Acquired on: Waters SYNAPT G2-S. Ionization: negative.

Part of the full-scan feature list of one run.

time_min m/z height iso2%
10.63 421.1106 1.1e3 -
10.63 423.8336 1.1e3 -
10.63 422.9361 1.0e3 -
10.63 423.0089 1.0e3 -
10.63 422.3446 9.6e2 -
10.63 325.1618 9.4e2 -
10.63 424.1741 9.2e2 -
10.63 761.4937 7.5e2 -
10.63 421.0512 7.1e2 -
10.69 421.2289 8.7e6 -
10.69 422.2308 4.5e6 -
10.69 423.2280 1.5e6 1
10.69 325.1850 5.0e5 5
10.69 421.5152 7.3e4 -
10.69 421.9684 1.6e4 -
10.69 421.7090 1.5e4 2
10.69 386.2376 1.1e4 9
10.69 421.9111 6.2e3 -
10.69 291.0909 5.0e3 -
10.69 489.2784 3.2e3 -
10.69 422.4880 2.3e3 -
10.69 421.8086 2.1e3 -
10.69 423.0265 2.1e3 -
10.69 422.9596 1.8e3 -
10.69 422.6546 1.6e3 -
10.69 422.8138 1.6e3 -
10.69 422.4631 1.5e3 -
10.69 424.0255 1.5e3 -
10.69 422.6911 1.4e3 -
10.69 423.7556 1.2e3 -
10.69 227.1290 9.7e2 -
10.69 422.6111 9.2e2 -
10.69 420.9598 9.0e2 -
10.69 420.7285 8.5e2 -
10.69 420.3206 8.1e2 -
10.69 423.8859 7.9e2 -
10.69 420.7742 7.6e2 -
10.69 423.8217 7.6e2 -
10.77 353.2011 5.2e5 5
10.77 291.2004 5.4e4 4
10.77 824.5460 7.1e3 -
10.77 422.2622 6.6e3 -
10.77 422.1620 6.5e3 -
10.77 421.7728 5.0e3 11
10.77 423.2589 4.7e3 -
10.77 421.8528 3.3e3 -
10.77 423.0642 3.2e3 -
10.77 421.7443 2.7e3 -
10.77 422.4675 2.0e3 -
10.77 421.8344 1.9e3 -
10.77 283.1108 1.6e3 -
10.77 677.4382 1.3e3 -
10.77 422.5407 1.1e3 -
10.77 421.5962 1.1e3 -
10.77 423.9916 1.1e3 -
10.77 422.7045 9.5e2 -
10.77 422.6409 9.1e2 -
10.77 377.2745 8.4e2 -
10.77 423.9254 7.3e2 -
10.77 421.0758 7.3e2 -
10.83 421.1763 2.0e3 -
10.83 422.9046 1.9e3 -
10.83 422.8451 1.3e3 -
10.83 422.5862 1.1e3 -
10.83 422.7669 9.1e2 -
10.83 423.9335 7.5e2 -
10.97 790.5409 3.2e3 -
10.97 421.4133 8.9e2 -
11.03 422.1439 4.1e3 -
11.03 421.7882 3.3e3 -
11.03 736.4949 1.2e3 -
11.03 319.2342 8.6e2 -
11.11 293.1800 8.3e5 4
11.11 397.2277 7.6e4 7
11.11 421.9757 5.4e3 -
11.11 422.1564 5.1e3 -
11.11 422.1214 4.5e3 -
11.11 423.1688 1.8e3 -
11.11 422.9957 1.2e3 -
11.11 293.7697 8.2e2 -
11.11 422.4171 7.5e2 -
11.11 422.6593 7.1e2 -
11.16 826.5628 1.6e4 -
11.16 766.5424 2.8e3 -
11.24 762.5101 2.4e4 -
11.24 788.5252 7.1e3 -
11.24 421.2587 5.8e3 -
11.24 819.5203 1.6e3 -
11.38 802.5616 2.6e4 14
11.38 742.5405 4.0e3 16
11.38 790.5142 1.3e3 -
11.44 323.1896 7.7e2 -
11.49 828.5775 7.0e3 11
11.49 409.2632 4.0e3 10
11.49 678.6048 1.7e3 -
11.49 768.5536 1.5e3 -
11.49 421.1970 1.0e3 -
11.57 694.6371 1.3e4 -
11.57 818.5722 1.5e3 -
11.63 764.5246 2.0e4 -
11.63 738.5089 1.3e4 -
11.63 684.6090 1.7e3 -
11.71 419.2125 3.1e3 -
11.71 421.2543 1.2e3 -
11.76 325.1848 2.2e5 -
11.76 455.1886 1.9e4 36
11.76 714.5102 6.2e3 11
11.76 740.5240 5.6e3 -
11.76 311.1691 2.8e3 -
11.76 349.2431 1.6e3 -
11.76 817.5816 1.2e3 -
11.84 816.5719 8.7e2 -
11.90 441.2538 3.5e4 7
11.90 794.5732 4.0e3 -
11.90 362.2379 2.4e3 12
12.04 804.5784 2.3e4 10
12.04 790.5417 1.7e4 14
12.04 744.5572 3.9e3 10
12.04 778.5623 2.3e3 -
12.09 802.5043 1.1e3 -
12.17 830.5941 2.5e4 14
12.17 770.5728 3.8e3 19
12.17 765.5097 9.3e2 -
12.31 778.5051 3.1e3 -
12.31 453.2900 3.0e3 -
12.31 435.2428 2.5e3 -
12.31 796.5871 7.5e2 -
12.36 485.2799 1.6e4 8
12.36 455.1886 3.2e3 42
12.42 692.6213 8.7e3 9
12.50 325.1848 1.3e5 -
12.50 328.1853 9.8e2 -
12.56 666.6065 2.0e4 -
12.56 793.5599 1.1e3 -
12.56 828.5206 8.6e2 -
12.56 337.1857 8.2e2 -
12.64 818.5939 1.3e3 -
12.64 433.3371 7.8e2 -
12.69 529.3070 1.1e4 9
12.69 844.6109 1.4e3 -
12.69 367.2154 1.1e3 -
12.69 349.2072 8.5e2 -
12.69 807.5167 8.1e2 -
12.69 841.5055 7.9e2 -
12.77 353.2165 4.8e3 9
12.77 744.5514 1.6e3 -
12.77 497.3168 1.6e3 -
12.83 573.3340 5.3e3 17
12.83 307.2141 1.5e3 -
12.83 367.2176 9.9e2 -
12.96 617.3606 3.5e3 11
12.96 335.2269 2.8e3 -
12.96 661.3869 1.5e3 -
13.02 388.2537 8.3e3 8
13.02 183.0123 5.0e3 5
13.02 341.0046 1.4e3 -
13.02 541.3432 9.1e2 -
13.10 339.2010 8.6e5 4
13.16 307.1955 3.5e4 4
13.16 265.1483 2.1e3 -
13.24 337.2061 5.1e5 -
13.24 465.3060 3.0e4 9
13.24 305.2163 2.8e4 2
13.24 367.2323 8.2e3 4
13.24 321.2111 3.6e3 7
13.24 100.9333 1.8e3 -
13.24 311.1691 1.6e3 -
13.24 411.2428 1.3e3 -
13.24 303.2007 1.1e3 -
13.24 585.3696 9.4e2 -
13.24 277.1848 7.3e2 -
13.30 405.1932 4.0e3 -
13.30 407.1880 3.7e3 -
13.30 149.9947 2.0e3 -
13.35 804.5204 2.5e5 11
13.35 766.5405 6.4e4 20
13.35 830.5353 4.4e4 15
13.35 832.6091 2.2e4 12
13.35 819.5194 7.7e3 -
13.35 817.5042 6.9e3 -
13.35 790.5056 5.8e3 -
13.35 789.5109 5.5e3 -
13.35 794.5714 4.1e3 16
13.35 846.5301 4.0e3 -
13.35 772.5876 3.6e3 -
13.35 806.5921 3.4e3 -
13.35 848.5463 3.4e3 -
13.35 780.5191 3.4e3 -
13.35 769.5053 3.3e3 -
13.35 671.4667 2.9e3 -
13.35 778.5046 2.8e3 -
13.35 695.4681 2.6e3 -
13.35 750.5446 1.4e3 -
13.35 829.6453 1.4e3 -
13.35 780.5551 1.3e3 -
13.35 818.5710 9.9e2 -
13.43 319.2314 4.4e3 -
13.43 483.2735 3.0e3 -
13.43 509.2896 1.5e3 -
13.43 798.4797 1.4e3 -
